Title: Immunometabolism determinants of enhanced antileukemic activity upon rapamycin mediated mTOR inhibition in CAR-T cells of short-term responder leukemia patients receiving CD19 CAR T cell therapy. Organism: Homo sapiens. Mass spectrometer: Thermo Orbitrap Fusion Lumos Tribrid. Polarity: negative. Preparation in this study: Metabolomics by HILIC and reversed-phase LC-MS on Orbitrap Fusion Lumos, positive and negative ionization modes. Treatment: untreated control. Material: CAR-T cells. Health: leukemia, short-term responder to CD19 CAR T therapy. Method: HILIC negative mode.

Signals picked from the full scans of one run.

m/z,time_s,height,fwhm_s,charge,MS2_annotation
134.8947,3,2.7e6,4,-,
237.0914,3,2.1e6,2,1,
116.9724,3,1.7e6,2,-,
119.9470,3,1.4e6,3,-,
136.8918,3,8.5e5,4,-,
141.0169,4,2.0e7,4,1,
255.2329,4,9.2e6,5,1,
101.0609,4,1.9e6,3,1,C5H9O2-
365.2673,4,1.1e6,5,1,
87.0452,4,1.1e6,3,1,
223.0201,4,9.3e5,3,-,
337.2362,4,8.8e5,3,1,
73.0295,4,8.4e5,38,-,
121.0444,4,6.1e5,13,-,
305.0231,4,5.9e5,3,-,
146.9660,5,3.1e6,5,-,
117.9287,5,2.3e6,2,1,
155.0018,5,1.6e6,3,-,
143.9914,5,7.7e5,7,-,
201.9061,5,6.4e5,7,-,
115.0037,5,5.7e5,12,1,
116.9286,5,1.9e7,8,-,
158.9391,5,8.6e6,8,-,
114.9341,6,1.0e6,55,-,
234.9759,6,6.7e5,13,-,
118.9269,6,5.9e5,53,-,
96.9697,9,2.9e6,14,-,
78.9591,9,1.3e6,14,-,
217.0030,9,1.2e6,13,1,
112.9857,10,9.2e6,6,-,
155.0018,10,1.7e6,6,-,
116.9286,12,1.5e7,3,-,
141.0171,12,5.8e6,3,-,
117.9287,12,1.6e6,3,-,
155.0018,13,1.9e6,3,-,
134.8947,14,8.1e5,19,-,
75.0088,15,6.4e5,56,-,
141.0171,19,4.5e6,5,-,
155.0018,22,2.0e6,6,-,
89.0245,23,1.1e6,59,-,C3H5O3-
155.0018,25,2.0e6,8,-,
119.0170,27,1.2e6,56,-,
117.9287,28,1.4e6,8,-,
102.0098,32,6.8e5,38,-,
155.0018,34,2.0e6,10,1,
117.9287,34,1.5e6,11,-,
158.9391,38,1.0e7,24,-,
141.0170,42,3.0e6,3,-,
179.0382,44,6.1e5,60,-,C6H11O4S-
155.0018,44,2.0e6,10,-,
116.9286,45,1.2e7,3,-,
141.0169,45,3.0e6,9,-,
117.9287,45,1.5e6,11,-,
134.8947,45,6.9e5,26,-,
73.0295,46,7.9e5,18,-,
298.9430,46,1.3e6,4,1,
158.9391,50,1.1e7,10,-,
239.0674,50,8.6e5,4,1,
283.0681,52,1.8e6,3,1,
141.0171,53,2.6e6,3,-,
158.9391,56,1.2e7,8,-,
473.2826,56,3.4e6,3,1,C28H42O4P-
155.0018,56,1.9e6,12,-,
187.0071,56,9.7e5,4,1,
265.1478,57,7.7e6,3,1,
465.3044,57,3.3e6,3,1,
149.0095,58,1.4e6,2,-,
459.2308,59,8.1e5,3,1,
165.0409,60,1.5e7,6,1,
149.0096,60,3.6e6,5,1,
166.0404,60,1.6e6,6,1,
695.3116,60,3.3e7,5,1,
678.2971,60,9.0e5,5,1,
119.0170,62,1.1e6,3,-,
77.2575,62,8.2e5,3,-,
250.1449,62,6.0e5,3,1,
119.0349,62,1.3e6,62,-,
447.0641,62,6.1e5,5,1,
313.0785,63,1.2e7,6,1,
339.1999,63,1.1e7,3,1,
93.0014,63,1.4e6,7,-,
233.1547,63,1.1e6,3,1,
74.9908,63,1.1e6,7,-,
371.0659,63,9.5e5,6,1,
698.2865,63,8.2e5,5,1,
311.1687,63,4.1e7,3,1,C17H27O3S-
325.1843,63,3.3e7,3,1,
297.0471,63,4.8e6,6,1,
91.0221,63,4.2e6,7,-,
671.2681,63,2.2e6,3,1,
373.0452,63,2.2e6,4,1,
741.3543,63,1.2e6,3,1,
583.1871,63,1.2e6,3,1,
172.9579,63,1.0e6,6,-,
706.6358,63,7.0e5,3,1,
361.1575,63,6.5e5,3,1,
297.1529,64,1.1e7,3,1,C16H25O3S-
653.3020,64,1.4e6,3,1,
242.1761,64,1.0e6,3,1,
535.1868,64,8.6e5,3,1,
